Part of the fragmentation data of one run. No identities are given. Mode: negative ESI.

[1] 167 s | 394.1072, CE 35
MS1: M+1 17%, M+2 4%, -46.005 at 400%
129.8627;34
278.9548;19
288.0386;16
331.1262;29
337.0612;26
347.1194;16
348.0225;100
359.2501;21
372.1661;15

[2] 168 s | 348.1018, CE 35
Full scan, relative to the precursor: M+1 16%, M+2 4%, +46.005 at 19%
207.0359;100
304.0405;81

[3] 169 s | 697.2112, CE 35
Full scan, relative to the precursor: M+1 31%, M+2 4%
206.9900;43
270.2838;5
304.2013;55
347.3792;36
348.0201;100
388.2368;5
493.8266;4
538.3668;13
582.1949;6
592.2303;9
592.9044;6
600.5462;4
619.1397;12
653.2180;10

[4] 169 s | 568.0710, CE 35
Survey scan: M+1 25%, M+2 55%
207.0658;41
218.9322;4
304.1976;25
347.8055;100

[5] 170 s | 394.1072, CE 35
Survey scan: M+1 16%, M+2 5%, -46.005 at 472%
170.8293;17
171.8352;10
289.1039;8
346.3235;10
347.9087;100
349.9674;8
350.8013;21

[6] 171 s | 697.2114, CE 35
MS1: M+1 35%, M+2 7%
207.1675;32
287.0522;6
304.1548;40
322.2980;6
347.3056;22
348.0571;100
446.2984;4
480.9050;5
504.2283;9
538.0376;12
593.1161;7
618.8990;6
652.1547;7
652.8465;6
679.0838;4

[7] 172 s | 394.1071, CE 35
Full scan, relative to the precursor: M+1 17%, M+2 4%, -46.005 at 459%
172.1505;7
279.2390;5
331.0365;15
347.7745;100
376.2451;11

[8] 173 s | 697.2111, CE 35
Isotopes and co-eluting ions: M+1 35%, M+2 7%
207.0853;35
304.2357;34
347.9339;100
587.3182;5
592.9224;17
638.8364;7
653.0682;8

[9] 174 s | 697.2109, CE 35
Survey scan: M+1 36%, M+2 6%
207.0788;36
304.1092;55
346.7560;5
347.9166;100
348.9851;4
358.9890;4
541.1860;8
575.2262;4
593.0858;34
619.0488;18
638.8170;15
650.6411;6
653.1857;4

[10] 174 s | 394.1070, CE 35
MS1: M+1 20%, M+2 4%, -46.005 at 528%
279.0535;25
347.7363;100
348.4212;4

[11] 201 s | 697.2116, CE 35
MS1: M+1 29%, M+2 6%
207.1397;55
237.0468;3
238.9775;3
304.1719;41
348.0847;100
450.3195;5
494.2217;6
538.1469;9
592.9598;32
619.1413;18
628.6025;3
638.8067;7
653.0439;13

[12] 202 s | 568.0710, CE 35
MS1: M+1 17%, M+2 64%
207.0090;39
218.9392;7
304.1743;25
347.3002;8
347.9556;100

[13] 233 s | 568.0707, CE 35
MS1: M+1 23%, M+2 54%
207.0699;43
219.0165;9
304.1498;25
347.1227;12
347.9508;100

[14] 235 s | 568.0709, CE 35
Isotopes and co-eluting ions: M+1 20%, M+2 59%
207.1086;54
218.9301;3
304.1384;22
347.2166;13
347.9578;100

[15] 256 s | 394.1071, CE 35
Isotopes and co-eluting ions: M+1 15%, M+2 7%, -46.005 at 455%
347.8590;100

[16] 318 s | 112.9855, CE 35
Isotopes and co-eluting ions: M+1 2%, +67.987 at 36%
69.0589;100
86.2647;7

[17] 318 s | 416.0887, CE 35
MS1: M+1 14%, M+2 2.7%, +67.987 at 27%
207.1470;100
274.8748;13
304.1803;88
347.7808;59

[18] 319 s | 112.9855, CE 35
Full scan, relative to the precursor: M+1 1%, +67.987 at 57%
69.1075;100
85.1057;28

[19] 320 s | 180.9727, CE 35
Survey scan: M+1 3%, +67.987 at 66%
112.9872;100

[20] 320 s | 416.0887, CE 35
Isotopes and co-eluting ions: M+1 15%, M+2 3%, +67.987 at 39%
207.1349;100
274.8196;11
304.1607;89
347.3072;10
347.9646;49

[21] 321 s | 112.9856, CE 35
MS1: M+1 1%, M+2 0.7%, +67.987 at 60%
68.9180;100

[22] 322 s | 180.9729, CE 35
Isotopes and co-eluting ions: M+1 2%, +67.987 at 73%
112.9787;100

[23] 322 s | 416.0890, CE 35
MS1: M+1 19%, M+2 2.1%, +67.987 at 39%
207.1243;100
274.9991;11
304.0685;86
347.2467;6
347.9961;50

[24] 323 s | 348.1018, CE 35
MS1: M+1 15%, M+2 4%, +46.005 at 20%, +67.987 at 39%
207.0556;100
304.0481;80

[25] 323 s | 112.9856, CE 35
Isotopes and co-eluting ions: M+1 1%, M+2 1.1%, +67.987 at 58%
68.9881;100
84.8970;18

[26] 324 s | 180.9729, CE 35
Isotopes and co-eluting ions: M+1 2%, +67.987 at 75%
112.9634;100

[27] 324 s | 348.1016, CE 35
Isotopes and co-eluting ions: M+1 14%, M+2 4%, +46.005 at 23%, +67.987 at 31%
207.0710;100
304.0906;79

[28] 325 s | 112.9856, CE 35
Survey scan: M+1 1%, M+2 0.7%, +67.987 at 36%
69.0489;100
85.2528;12

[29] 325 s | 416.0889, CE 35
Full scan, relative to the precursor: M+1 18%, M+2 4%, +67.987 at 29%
207.0343;100
274.9858;14
304.0721;85
347.8072;47

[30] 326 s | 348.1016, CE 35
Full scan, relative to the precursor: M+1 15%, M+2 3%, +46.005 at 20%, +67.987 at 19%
207.0483;100
303.9997;81

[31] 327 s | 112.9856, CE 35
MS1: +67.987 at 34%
69.0025;100
94.9400;13

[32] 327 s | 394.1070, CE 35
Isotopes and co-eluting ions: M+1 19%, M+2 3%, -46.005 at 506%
323.1609;17
325.7100;6
336.4651;36
348.0462;100

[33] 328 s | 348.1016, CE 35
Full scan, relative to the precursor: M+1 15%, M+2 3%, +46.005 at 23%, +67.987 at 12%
207.1009;100
304.1253;84

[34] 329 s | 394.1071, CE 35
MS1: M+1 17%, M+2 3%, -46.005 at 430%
347.7137;100
349.6809;8
373.8738;7

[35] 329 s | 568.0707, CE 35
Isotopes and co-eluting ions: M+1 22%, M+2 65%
207.0566;25
219.0515;5
304.1016;23
347.8167;100

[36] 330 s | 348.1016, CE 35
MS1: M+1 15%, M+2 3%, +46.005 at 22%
207.0758;100
304.0582;78

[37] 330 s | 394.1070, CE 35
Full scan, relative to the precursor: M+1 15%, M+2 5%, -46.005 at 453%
293.3209;15
347.9049;100
349.1375;11
385.5105;22

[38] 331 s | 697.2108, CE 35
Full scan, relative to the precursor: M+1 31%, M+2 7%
207.0711;24
304.1398;25
347.9434;100
537.9110;4
593.0182;13
652.9910;8

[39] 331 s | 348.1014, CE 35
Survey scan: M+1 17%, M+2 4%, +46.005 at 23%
207.0453;100
304.0612;82

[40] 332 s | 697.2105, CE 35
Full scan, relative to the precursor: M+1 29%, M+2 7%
207.0133;39
304.1400;34
347.9628;100
388.2189;7
515.0148;5
520.2158;7
538.1772;5
541.2936;12
545.3311;4
582.4357;4
592.6570;3
593.2588;3
618.6010;6
619.4149;3
650.3598;5
653.0060;12
663.0065;5
678.1529;5

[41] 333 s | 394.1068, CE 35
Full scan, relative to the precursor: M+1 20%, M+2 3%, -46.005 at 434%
248.0501;21
309.8276;16
347.9472;100
376.0786;19

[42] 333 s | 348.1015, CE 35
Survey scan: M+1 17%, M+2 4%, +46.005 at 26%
207.1402;100
304.0573;82

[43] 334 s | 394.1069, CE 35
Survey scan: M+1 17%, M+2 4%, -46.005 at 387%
326.0324;9
329.8703;7
347.8974;100
358.3195;14
366.9637;16
379.1372;10

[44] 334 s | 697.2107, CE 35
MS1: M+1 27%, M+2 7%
207.0336;38
304.1003;34
347.8336;100
460.0159;3
499.2117;4
537.7056;10
592.9890;11
663.1442;10

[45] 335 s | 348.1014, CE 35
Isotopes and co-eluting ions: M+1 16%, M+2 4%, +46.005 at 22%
207.0448;100
304.0670;81

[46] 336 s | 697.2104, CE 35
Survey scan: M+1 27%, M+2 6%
207.0967;27
270.0361;8
304.0642;42
347.8879;100
474.7343;3
494.3558;3
541.1524;4
581.9628;8
592.9611;12
619.1799;4
638.8086;8
653.0818;4

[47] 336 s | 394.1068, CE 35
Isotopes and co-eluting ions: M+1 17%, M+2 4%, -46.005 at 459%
227.4601;29
325.7679;27
347.8872;100
349.8747;77

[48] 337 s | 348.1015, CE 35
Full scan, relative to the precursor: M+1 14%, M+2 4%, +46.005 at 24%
207.0816;100
304.0849;81

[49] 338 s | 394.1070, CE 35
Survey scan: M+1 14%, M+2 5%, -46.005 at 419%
207.1896;15
348.0561;100
348.8162;18
350.1395;13
367.2247;37

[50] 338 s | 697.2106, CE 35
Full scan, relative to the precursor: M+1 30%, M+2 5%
207.1391;41
304.1099;31
347.7883;100
463.9042;4
475.1223;4
537.4278;4
582.1141;6
592.8533;10
618.8806;12
638.8727;6
653.1055;5

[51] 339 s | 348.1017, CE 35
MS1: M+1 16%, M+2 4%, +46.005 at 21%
207.0792;100
304.0451;81

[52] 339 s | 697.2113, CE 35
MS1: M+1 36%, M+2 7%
207.1329;27
304.0828;16
347.8992;100
472.9754;5
537.9792;5
592.4251;5
593.1655;18
619.1428;11
652.9533;7

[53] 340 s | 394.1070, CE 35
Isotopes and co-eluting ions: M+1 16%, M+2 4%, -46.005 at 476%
348.0293;100

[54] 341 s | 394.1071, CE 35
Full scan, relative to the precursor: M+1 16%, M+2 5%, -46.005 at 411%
173.9278;29
219.1169;100
326.0507;36
335.0957;15
347.8646;57
350.9861;32

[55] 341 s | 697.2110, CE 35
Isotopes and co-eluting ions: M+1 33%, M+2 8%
207.1560;46
304.1115;49
347.8485;100
378.9661;5
445.3054;4
478.7342;5
537.9038;5
541.4605;9
592.3375;8
593.3159;5
618.9339;5
639.8461;4
653.1198;5
678.6072;6

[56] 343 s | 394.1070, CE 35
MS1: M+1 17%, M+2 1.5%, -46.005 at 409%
316.3577;10
347.7148;100
350.6868;12

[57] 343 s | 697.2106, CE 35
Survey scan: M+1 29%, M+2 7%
207.1272;60
278.9691;5
285.7172;4
304.0401;59
321.0076;7
347.7361;100
476.4750;4
515.1510;7
538.0721;8
541.1800;12
574.9828;4
593.1358;18
618.9915;11
652.8818;10
667.3806;3
679.2989;8

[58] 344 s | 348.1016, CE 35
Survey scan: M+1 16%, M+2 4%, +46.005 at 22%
207.0262;100
304.0199;86

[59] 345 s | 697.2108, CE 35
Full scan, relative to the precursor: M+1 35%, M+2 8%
207.1609;34
304.1949;28
347.7626;100
593.1097;11
618.8444;10
628.9799;4
639.9448;4
653.0264;8

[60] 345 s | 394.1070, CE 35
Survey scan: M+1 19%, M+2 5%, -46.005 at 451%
221.1467;35
305.5534;88
334.5323;32
348.0346;100

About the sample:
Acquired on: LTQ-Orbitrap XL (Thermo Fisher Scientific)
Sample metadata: blank injection
Title: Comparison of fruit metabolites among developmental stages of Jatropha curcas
